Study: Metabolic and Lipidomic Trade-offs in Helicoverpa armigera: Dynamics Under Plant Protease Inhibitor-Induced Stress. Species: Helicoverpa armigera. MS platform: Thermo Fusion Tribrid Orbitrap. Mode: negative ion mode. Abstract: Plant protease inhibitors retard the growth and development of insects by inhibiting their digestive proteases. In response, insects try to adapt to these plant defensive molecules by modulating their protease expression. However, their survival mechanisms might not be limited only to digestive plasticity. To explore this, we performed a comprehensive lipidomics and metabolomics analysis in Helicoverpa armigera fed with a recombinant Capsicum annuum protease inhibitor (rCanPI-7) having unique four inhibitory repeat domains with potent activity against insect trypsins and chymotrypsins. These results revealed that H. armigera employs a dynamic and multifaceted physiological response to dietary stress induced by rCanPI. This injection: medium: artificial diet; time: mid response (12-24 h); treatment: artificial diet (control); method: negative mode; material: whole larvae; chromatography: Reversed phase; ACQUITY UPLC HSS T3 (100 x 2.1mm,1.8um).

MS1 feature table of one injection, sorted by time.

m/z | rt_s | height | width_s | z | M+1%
445.0730 | 835 | 9.4e3 | 74 | - | -
741.8635 | 835 | 9.4e3 | 15 | - | -
774.6752 | 835 | 8.4e3 | 8 | - | -
844.6436 | 837 | 4.3e4 | 24 | - | -
722.6669 | 837 | 2.4e4 | 14 | 1 | 61
976.7647 | 837 | 1.1e4 | 16 | - | -
712.6372 | 837 | 8.3e3 | 9 | - | -
720.5851 | 839 | 1.6e4 | 6 | 1 | 47
912.6311 | 839 | 1.5e4 | 17 | 1 | 46
833.6754 | 840 | 2.4e4 | 21 | 1 | 51
435.8937 | 840 | 1.7e4 | 69 | - | -
1022.6288 | 840 | 1.3e4 | 22 | - | -
912.6698 | 840 | 9.1e3 | 25 | - | -
502.8495 | 842 | 4.2e4 | 69 | - | -
657.5960 | 842 | 8.8e3 | 18 | - | -
954.6415 | 843 | 2.5e4 | 22 | 1 | 61
845.6469 | 843 | 2.1e4 | 26 | 1 | 36
268.9830 | 843 | 1.2e4 | 147 | - | -
724.6828 | 845 | 1.9e4 | 12 | 1 | 60
339.2003 | 845 | 1.7e4 | 114 | - | -
768.7090 | 845 | 1.6e4 | 13 | - | -
429.1505 | 845 | 1.5e4 | 76 | - | -
1090.6153 | 845 | 9.7e3 | 18 | - | -
318.9520 | 847 | 1.6e4 | 81 | - | -
507.8756 | 847 | 1.2e4 | 81 | - | -
307.9224 | 848 | 1.1e4 | 67 | 1 | 34
240.9286 | 849 | 3.4e4 | 70 | - | -
527.8714 | 849 | 1.9e4 | 69 | - | -
1080.6494 | 849 | 1.7e4 | 10 | 1 | 51
769.7122 | 849 | 1.2e4 | 13 | - | -
783.7086 | 849 | 8.2e3 | 12 | - | -
1132.6802 | 851 | 4.5e4 | 12 | 1 | 61
434.8620 | 851 | 3.9e4 | 70 | - | -
333.9380 | 851 | 3.0e4 | 79 | - | -
379.2685 | 851 | 3.0e4 | 92 | - | -
490.8237 | 851 | 1.6e4 | 67 | - | -
594.8428 | 851 | 1.5e4 | 72 | - | -
736.6826 | 851 | 1.4e4 | 10 | 1 | 43
422.8363 | 851 | 1.2e4 | 65 | - | -
356.8458 | 851 | 1.2e4 | 17 | - | -
230.8998 | 851 | 1.2e4 | 69 | - | -
288.8584 | 851 | 1.1e4 | 25 | - | -
235.9260 | 851 | 8.4e3 | 84 | - | -
1106.6654 | 851 | 8.1e3 | 11 | 1 | 81
308.9160 | 852 | 6.2e4 | 72 | - | -
364.8775 | 852 | 5.3e4 | 68 | - | -
570.8369 | 852 | 4.2e4 | 70 | - | -
298.8872 | 852 | 3.1e4 | 68 | - | -
558.8111 | 852 | 1.8e4 | 70 | - | -
560.8080 | 852 | 1.7e4 | 28 | - | -
424.8333 | 852 | 1.3e4 | 28 | - | -
362.1666 | 852 | 9.4e3 | 109 | - | -
367.0517 | 852 | 9.0e3 | 79 | - | -
376.9035 | 854 | 6.7e4 | 74 | - | -
432.8650 | 854 | 6.2e4 | 68 | - | -
296.8901 | 854 | 4.2e4 | 68 | - | -
366.8746 | 854 | 3.3e4 | 67 | - | -
459.8840 | 854 | 1.9e4 | 63 | - | -
228.9028 | 854 | 1.8e4 | 68 | - | -
492.8206 | 854 | 1.7e4 | 27 | - | -
323.9091 | 854 | 1.5e4 | 25 | - | -
286.8614 | 854 | 9.7e3 | 27 | - | -
354.8487 | 854 | 8.9e3 | 25 | - | -
393.8936 | 854 | 8.2e3 | 63 | - | -
386.9395 | 855 | 1.7e4 | 76 | - | -
738.6982 | 855 | 1.2e4 | 7 | 1 | 70
782.7249 | 855 | 8.8e3 | 13 | 1 | 35
342.9690 | 855 | 8.2e3 | 33 | - | -
750.6981 | 857 | 9.9e3 | 8 | 1 | 54
891.7121 | 864 | 1.7e4 | 12 | 1 | 47
1135.7001 | 865 | 1.1e4 | 11 | - | -
1108.6812 | 865 | 1.9e4 | 10 | - | -
752.7143 | 865 | 1.4e4 | 9 | 1 | 50
202.0788 | 866 | 1.5e4 | 5 | - | -
257.0518 | 867 | 3.2e4 | 56 | 1 | 8
1134.6962 | 868 | 1.7e4 | 12 | - | -
1109.6846 | 868 | 1.2e4 | 11 | 1 | 27
874.7872 | 868 | 8.3e3 | 10 | 1 | 45
1160.7120 | 869 | 1.4e4 | 8 | 1 | 70
394.9712 | 869 | 1.1e4 | 8 | - | -
386.9395 | 870 | 9.1e3 | 7 | - | -
299.0988 | 870 | 5.6e4 | 113 | - | -
510.8813 | 870 | 2.7e4 | 5 | - | -
240.9287 | 870 | 1.5e4 | 7 | - | -
374.9064 | 871 | 6.1e4 | 6 | 1 | 6
442.8939 | 871 | 4.6e4 | 5 | - | -
238.9317 | 871 | 4.4e4 | 8 | - | -
588.8977 | 871 | 3.4e4 | 5 | 1 | 12
453.9262 | 871 | 1.9e4 | 7 | 1 | 44
444.8908 | 871 | 1.7e4 | 5 | - | -
296.8902 | 871 | 1.7e4 | 6 | - | -
333.9380 | 871 | 1.2e4 | 6 | - | -
401.9254 | 871 | 1.0e4 | 5 | - | -
432.8652 | 871 | 9.4e3 | 4 | - | -
364.8776 | 871 | 9.0e3 | 6 | - | -
435.8939 | 872 | 1.2e4 | 10 | - | -
303.0573 | 873 | 1.8e4 | 69 | - | -
919.7431 | 877 | 3.7e4 | 13 | - | -
742.5399 | 877 | 9.9e3 | 11 | - | -
925.7503 | 878 | 8.8e3 | 11 | 1 | 54
921.7496 | 878 | 9.7e3 | 10 | - | -
920.7466 | 880 | 2.2e4 | 13 | - | -
933.7590 | 883 | 1.6e4 | 11 | 1 | 64
1136.7122 | 883 | 1.0e4 | 8 | 1 | 77
238.9318 | 886 | 1.8e4 | 6 | - | -
374.9066 | 886 | 1.6e4 | 5 | - | -
442.8941 | 886 | 1.2e4 | 4 | - | -
308.9163 | 886 | 1.1e4 | 6 | - | -
429.1509 | 886 | 8.3e3 | 7 | - | -
961.7901 | 898 | 2.6e4 | 15 | - | -
962.7934 | 900 | 2.1e4 | 13 | - | -
931.7795 | 901 | 1.8e4 | 11 | 1 | 65
202.0788 | 902 | 1.3e4 | 5 | - | -
1043.7927 | 903 | 8.5e3 | 12 | - | -
977.8125 | 905 | 4.4e4 | 12 | 1 | 27
989.8212 | 907 | 3.5e4 | 15 | - | -
991.8277 | 910 | 8.6e3 | 10 | - | -
959.8108 | 911 | 2.0e4 | 13 | 1 | 64
326.9843 | 911 | 1.2e4 | 163 | - | -
990.8246 | 912 | 2.6e4 | 14 | - | -
345.1043 | 916 | 3.6e4 | 109 | - | -
888.6704 | 916 | 1.4e4 | 28 | 1 | 60
269.1396 | 916 | 8.8e3 | 4 | - | -
387.1513 | 917 | 9.8e3 | 5 | - | -
1003.8372 | 918 | 6.3e4 | 11 | 1 | 70
1017.8528 | 921 | 1.6e4 | 14 | 1 | 84
987.8428 | 925 | 9.8e3 | 15 | 1 | 64
339.0571 | 926 | 8.5e3 | 36 | - | -
914.6864 | 929 | 3.8e4 | 42 | - | -
982.6739 | 931 | 1.3e4 | 36 | - | -
357.0936 | 931 | 8.9e3 | 63 | - | -
915.6897 | 932 | 2.1e4 | 42 | 1 | 39
367.0520 | 932 | 1.3e4 | 39 | - | -
1031.8687 | 934 | 1.7e4 | 14 | 1 | 87
1050.6615 | 935 | 8.2e3 | 10 | 1 | 40
338.1976 | 937 | 5.3e4 | 108 | - | -
253.1449 | 937 | 1.5e4 | 146 | - | -
362.1671 | 937 | 1.1e4 | 118 | - | -
255.9223 | 937 | 9.1e3 | 119 | - | -
361.1637 | 941 | 4.4e4 | 146 | - | -
452.9045 | 941 | 8.3e3 | 50 | - | -
983.6776 | 946 | 8.4e3 | 46 | - | -
296.8907 | 948 | 7.2e4 | 127 | - | -
366.8753 | 948 | 5.9e4 | 124 | - | -
446.9066 | 948 | 1.1e4 | 83 | - | -
1059.9009 | 948 | 9.4e3 | 13 | 1 | 68
298.8878 | 950 | 4.7e4 | 123 | - | -
228.9032 | 950 | 3.1e4 | 118 | - | -
422.8372 | 950 | 2.8e4 | 115 | - | -
230.9002 | 950 | 1.9e4 | 93 | - | -
356.8466 | 950 | 1.9e4 | 81 | - | -
548.7837 | 952 | 1.3e4 | 95 | - | -
550.7806 | 954 | 1.7e4 | 98 | - | -
449.8561 | 954 | 1.2e4 | 113 | - | -
480.7958 | 954 | 1.0e4 | 59 | - | -
433.8693 | 954 | 9.9e3 | 82 | - | -
410.3152 | 954 | 8.8e3 | 43 | - | -
516.8274 | 954 | 8.5e3 | 57 | - | -
414.8053 | 954 | 8.3e3 | 36 | - | -
381.8685 | 956 | 9.2e3 | 69 | - | -
492.8218 | 957 | 3.9e4 | 117 | - | -
323.9097 | 957 | 2.2e4 | 124 | - | -
517.8436 | 957 | 1.5e4 | 115 | - | -
339.2007 | 959 | 1.8e4 | 97 | - | -
582.8828 | 959 | 9.7e3 | 91 | - | -
482.7929 | 961 | 1.4e4 | 98 | - | -
461.8820 | 961 | 1.4e4 | 120 | - | -
379.2693 | 963 | 3.7e4 | 125 | - | -
569.8447 | 963 | 1.7e4 | 111 | - | -
390.8813 | 963 | 1.0e4 | 122 | - | -
688.7532 | 963 | 9.8e3 | 95 | - | -
426.8311 | 963 | 9.6e3 | 68 | - | -
288.8591 | 965 | 1.6e4 | 115 | - | -
354.8495 | 965 | 1.5e4 | 120 | - | -
562.8062 | 965 | 1.5e4 | 109 | - | -
958.7060 | 965 | 9.2e3 | 61 | - | -
630.7940 | 967 | 1.7e4 | 110 | - | -
307.9230 | 967 | 1.6e4 | 136 | - | -
451.8533 | 967 | 8.7e3 | 66 | - | -
377.2734 | 968 | 5.2e4 | 148 | 1 | 21
424.8342 | 968 | 2.8e4 | 114 | - | -
898.7506 | 968 | 2.6e4 | 99 | - | -
966.7382 | 968 | 1.9e4 | 108 | - | -
684.7590 | 970 | 1.7e4 | 99 | - | -
1141.9800 | 970 | 1.6e4 | 14 | 1 | 65
473.2835 | 970 | 1.2e4 | 75 | - | -
820.7343 | 970 | 1.1e4 | 95 | - | -
655.8165 | 970 | 9.4e3 | 93 | - | -
558.8125 | 972 | 5.1e4 | 111 | - | -
391.8974 | 972 | 2.8e4 | 124 | - | -
286.8620 | 972 | 1.7e4 | 109 | - | -
462.9599 | 972 | 1.6e4 | 99 | - | -
582.5310 | 972 | 1.5e4 | 110 | - | -
445.8955 | 972 | 1.4e4 | 124 | - | -
1034.7258 | 972 | 1.2e4 | 101 | - | -
444.8989 | 972 | 1.0e4 | 66 | - | -
844.7861 | 972 | 9.1e3 | 48 | - | -
628.7972 | 974 | 5.1e4 | 113 | 1 | 11
609.5590 | 974 | 4.8e4 | 115 | 1 | 46
754.7434 | 974 | 1.7e4 | 102 | - | -
822.7314 | 974 | 1.6e4 | 103 | - | -
585.8316 | 974 | 1.5e4 | 111 | - | -
420.2511 | 974 | 1.4e4 | 157 | - | -
328.1691 | 974 | 1.1e4 | 93 | - | -
445.0740 | 974 | 1.1e4 | 90 | - | -
856.3367 | 974 | 9.9e3 | 20 | - | -
824.7280 | 974 | 8.2e3 | 52 | - | -
639.8578 | 976 | 9.2e3 | 59 | - | -
830.7632 | 977 | 3.4e4 | 104 | - | -
698.7815 | 977 | 1.7e4 | 106 | - | -
394.9718 | 977 | 1.6e4 | 140 | - | -
653.8195 | 977 | 1.5e4 | 108 | - | -
342.9698 | 977 | 1.3e4 | 125 | - | -
721.8072 | 977 | 1.3e4 | 106 | - | -
368.8724 | 977 | 1.1e4 | 87 | - | -
696.7848 | 979 | 5.3e4 | 110 | - | -
762.7754 | 979 | 4.1e4 | 110 | - | -
581.5276 | 979 | 3.8e4 | 119 | - | -
265.1484 | 979 | 2.2e4 | 113 | - | -
616.7711 | 979 | 1.6e4 | 99 | - | -
890.7190 | 979 | 1.4e4 | 101 | - | -
311.2023 | 979 | 1.4e4 | 109 | - | -
571.8418 | 979 | 1.2e4 | 111 | - | -
666.8072 | 979 | 1.1e4 | 20 | - | -
300.8848 | 979 | 9.4e3 | 59 | - | -
638.5939 | 979 | 9.2e3 | 58 | - | -
723.5366 | 979 | 8.3e3 | 16 | - | -
908.7795 | 981 | 6.3e4 | 113 | - | -
491.3604 | 981 | 2.1e4 | 120 | - | -
834.7570 | 981 | 1.0e4 | 106 | - | -
329.2338 | 981 | 1.0e4 | 59 | - | -
783.3352 | 981 | 8.2e3 | 13 | - | -
832.7602 | 983 | 3.2e4 | 111 | - | -
626.8002 | 984 | 5.4e4 | 110 | - | -
1170.0118 | 984 | 2.2e4 | 16 | 1 | 82
458.8689 | 984 | 1.9e4 | 142 | - | -
620.7654 | 984 | 1.1e4 | 68 | - | -
711.8281 | 984 | 9.6e3 | 16 | - | -
672.8789 | 984 | 9.0e3 | 58 | - | -
676.7269 | 984 | 8.3e3 | 42 | - | -
240.9291 | 986 | 5.2e4 | 136 | - | -
459.8850 | 986 | 3.6e4 | 122 | - | -
618.7683 | 986 | 2.1e4 | 104 | - | -
504.8474 | 986 | 2.0e4 | 124 | - | -
968.7351 | 986 | 1.9e4 | 110 | - | -
707.8172 | 986 | 1.4e4 | 106 | - | -
789.7951 | 986 | 1.1e4 | 99 | - | -
888.7216 | 986 | 1.1e4 | 61 | - | -
460.8660 | 986 | 9.3e3 | 60 | - | -
595.8603 | 988 | 4.3e4 | 113 | - | -
598.9354 | 988 | 1.5e4 | 132 | - | -
776.7979 | 988 | 1.5e4 | 110 | - | -
436.8600 | 988 | 1.4e4 | 121 | - | -
587.8284 | 988 | 1.1e4 | 102 | - | -
701.1023 | 988 | 9.1e3 | 81 | - | -
325.9068 | 988 | 8.4e3 | 59 | - | -
503.8542 | 988 | 8.3e3 | 88 | - | -
708.8106 | 990 | 1.7e4 | 113 | - | -
546.9336 | 990 | 1.6e4 | 125 | - | -
410.9577 | 990 | 1.6e4 | 134 | - | -
430.9259 | 990 | 1.3e4 | 134 | - | -
664.8290 | 990 | 1.1e4 | 94 | - | -
694.7879 | 992 | 5.5e4 | 110 | - | -
560.8094 | 992 | 4.8e4 | 116 | - | -
490.8248 | 992 | 3.8e4 | 120 | - | -
265.9512 | 992 | 2.9e4 | 134 | - | -
900.7476 | 992 | 2.8e4 | 108 | - | -
639.8292 | 992 | 1.3e4 | 108 | - | -
830.3367 | 992 | 9.8e3 | 11 | - | -
325.1848 | 993 | 2.1e4 | 130 | - | -
311.1692 | 993 | 2.0e4 | 129 | - | -
685.3316 | 993 | 9.0e3 | 30 | - | -
719.3250 | 993 | 8.9e3 | 34 | - | -
756.7406 | 993 | 8.8e3 | 49 | - | -
722.7877 | 993 | 8.4e3 | 14 | - | -
764.7725 | 995 | 3.9e4 | 113 | - | -
409.3119 | 995 | 2.1e4 | 124 | - | -
686.7560 | 995 | 1.8e4 | 102 | - | -
799.8244 | 995 | 1.8e4 | 110 | - | -
1036.7228 | 995 | 1.3e4 | 93 | - | -
700.8008 | 995 | 1.2e4 | 68 | - | -
677.8348 | 995 | 1.2e4 | 13 | - | -
654.8005 | 995 | 9.2e3 | 54 | - | -
671.8216 | 997 | 2.0e4 | 77 | - | -
599.5308 | 997 | 1.2e4 | 86 | - | -
292.9872 | 997 | 1.0e4 | 79 | - | -
1152.7489 | 997 | 1.0e4 | 20 | - | -
573.8563 | 997 | 1.0e4 | 9 | - | -
519.8408 | 997 | 9.7e3 | 104 | - | -
752.3204 | 997 | 9.1e3 | 29 | - | -
889.2936 | 997 | 8.3e3 | 20 | - | -
857.7823 | 997 | 8.3e3 | 23 | - | -
637.5907 | 999 | 1.9e4 | 108 | - | -
640.8226 | 999 | 1.8e4 | 117 | - | -
530.9473 | 999 | 1.6e4 | 140 | - | -
740.8088 | 999 | 1.4e4 | 81 | - | -
752.7466 | 999 | 1.4e4 | 99 | - | -
870.7700 | 999 | 1.2e4 | 57 | - | -
596.8414 | 999 | 1.2e4 | 112 | - | -
647.3597 | 999 | 1.1e4 | 32 | - | -
376.9111 | 999 | 9.8e3 | 77 | - | -
690.3459 | 999 | 9.0e3 | 18 | - | -
750.8393 | 999 | 8.3e3 | 14 | - | -
949.7858 | 1001 | 8.3e3 | 41 | - | -
401.9262 | 1002 | 5.9e4 | 140 | - | -
494.8187 | 1002 | 1.6e4 | 109 | - | -
983.7811 | 1002 | 8.7e3 | 13 | - | -
393.8944 | 1004 | 1.1e4 | 120 | - | -
1198.0430 | 1004 | 1.1e4 | 13 | 1 | 97
855.3004 | 1006 | 1.1e4 | 25 | - | -
666.8071 | 1006 | 9.8e3 | 14 | - | -
695.5056 | 1006 | 9.6e3 | 22 | - | -
597.8571 | 1008 | 1.7e4 | 110 | - | -
497.1392 | 1008 | 1.5e4 | 122 | - | -
938.7573 | 1008 | 1.3e4 | 39 | - | -
554.9087 | 1008 | 1.2e4 | 86 | - | -
723.8043 | 1008 | 9.9e3 | 66 | - | -
916.7032 | 1010 | 1.6e4 | 48 | 1 | 46
1104.7106 | 1010 | 1.1e4 | 54 | - | -
571.4988 | 1010 | 1.1e4 | 84 | - | -
997.8278 | 1010 | 8.3e3 | 25 | - | -
527.8726 | 1011 | 4.1e4 | 124 | - | -
943.7718 | 1011 | 1.7e4 | 74 | - | -
614.9212 | 1011 | 1.6e4 | 104 | - | -
990.2763 | 1011 | 1.1e4 | 13 | - | -
927.3036 | 1011 | 1.0e4 | 16 | - | -
972.7511 | 1011 | 1.0e4 | 48 | - | -
752.3201 | 1011 | 9.7e3 | 41 | - | -
718.3264 | 1011 | 9.4e3 | 29 | - | -
1078.7474 | 1011 | 9.2e3 | 9 | - | -
360.9748 | 1013 | 1.4e4 | 138 | - | -
574.8546 | 1013 | 1.2e4 | 70 | - | -
888.2953 | 1013 | 9.2e3 | 11 | - | -
710.3328 | 1013 | 9.1e3 | 16 | - | -
429.1513 | 1015 | 1.9e4 | 139 | - | -
1011.7592 | 1015 | 1.6e4 | 75 | - | -
672.8209 | 1015 | 1.0e4 | 75 | - | -
333.9387 | 1017 | 4.6e4 | 137 | - | -
807.7968 | 1017 | 2.2e4 | 84 | - | -
581.8703 | 1017 | 2.0e4 | 128 | - | -
572.8346 | 1017 | 2.0e4 | 113 | - | -
682.9087 | 1017 | 1.3e4 | 111 | - | -
665.8450 | 1017 | 1.2e4 | 103 | - | -
1074.7334 | 1017 | 8.8e3 | 18 | - | -
967.7378 | 1017 | 8.6e3 | 23 | - | -
648.3582 | 1017 | 8.2e3 | 16 | - | -
977.7668 | 1018 | 2.1e4 | 83 | - | -
478.9456 | 1018 | 1.6e4 | 120 | - | -
1113.7412 | 1018 | 1.0e4 | 43 | - | -
1017.7717 | 1018 | 9.6e3 | 22 | - | -
1024.2696 | 1018 | 8.6e3 | 16 | - | -
443.8982 | 1020 | 3.6e4 | 135 | - | -
766.7693 | 1020 | 1.3e4 | 104 | - | -
966.3110 | 1020 | 8.7e3 | 22 | - | -
818.8268 | 1022 | 1.1e4 | 32 | - | -
733.8335 | 1022 | 1.0e4 | 101 | - | -
666.8078 | 1022 | 9.8e3 | 14 | - | -
802.7826 | 1022 | 9.6e3 | 70 | - | -
1102.7122 | 1022 | 8.5e3 | 47 | - | -
318.9477 | 1024 | 1.7e4 | 93 | - | -
894.3086 | 1024 | 1.2e4 | 59 | - | -
460.8660 | 1024 | 8.8e3 | 34 | - | -
731.8361 | 1026 | 2.7e4 | 113 | - | -
723.3409 | 1026 | 1.6e4 | 88 | - | -
537.9015 | 1027 | 6.7e4 | 131 | - | -
773.8054 | 1027 | 2.7e4 | 101 | - | -
705.8181 | 1027 | 2.6e4 | 110 | - | -
670.8231 | 1027 | 1.8e4 | 79 | - | -
720.7910 | 1029 | 1.2e4 | 108 | - | -
652.8030 | 1029 | 1.2e4 | 106 | - | -
690.3457 | 1029 | 1.2e4 | 27 | - | -
768.7884 | 1029 | 1.1e4 | 82 | - | -
633.1146 | 1029 | 1.0e4 | 115 | - | -
778.3205 | 1029 | 9.4e3 | 16 | - | -
821.3065 | 1029 | 9.4e3 | 50 | - | -
362.9384 | 1029 | 8.1e3 | 25 | - | -
859.3160 | 1031 | 1.7e4 | 68 | - | -
867.8122 | 1031 | 1.4e4 | 93 | - | -
904.7637 | 1031 | 1.4e4 | 63 | - | -
1104.7112 | 1031 | 1.1e4 | 22 | - | -
1021.2908 | 1031 | 9.5e3 | 25 | - | -
816.2918 | 1031 | 9.0e3 | 11 | - | -
842.7889 | 1033 | 5.9e4 | 113 | - | -
663.8480 | 1033 | 3.3e4 | 115 | - | -
637.8308 | 1033 | 2.5e4 | 92 | - | -
1112.7420 | 1033 | 1.5e4 | 95 | - | -
292.9873 | 1033 | 1.2e4 | 27 | - | -
786.3142 | 1033 | 1.1e4 | 30 | - | -
886.8154 | 1033 | 1.0e4 | 22 | - | -
753.3187 | 1033 | 1.0e4 | 68 | - | -
788.7782 | 1033 | 9.8e3 | 99 | - | -
844.7860 | 1033 | 9.4e3 | 39 | - | -
854.3012 | 1033 | 9.3e3 | 30 | - | -
368.8724 | 1033 | 9.0e3 | 11 | - | -
939.7563 | 1033 | 8.9e3 | 22 | - | -
1025.2692 | 1033 | 8.8e3 | 23 | - | -
745.3254 | 1033 | 8.3e3 | 18 | - | -
642.8424 | 1035 | 3.0e4 | 86 | - | -
978.7645 | 1035 | 2.8e4 | 113 | - | -
739.8091 | 1035 | 2.1e4 | 91 | - | -
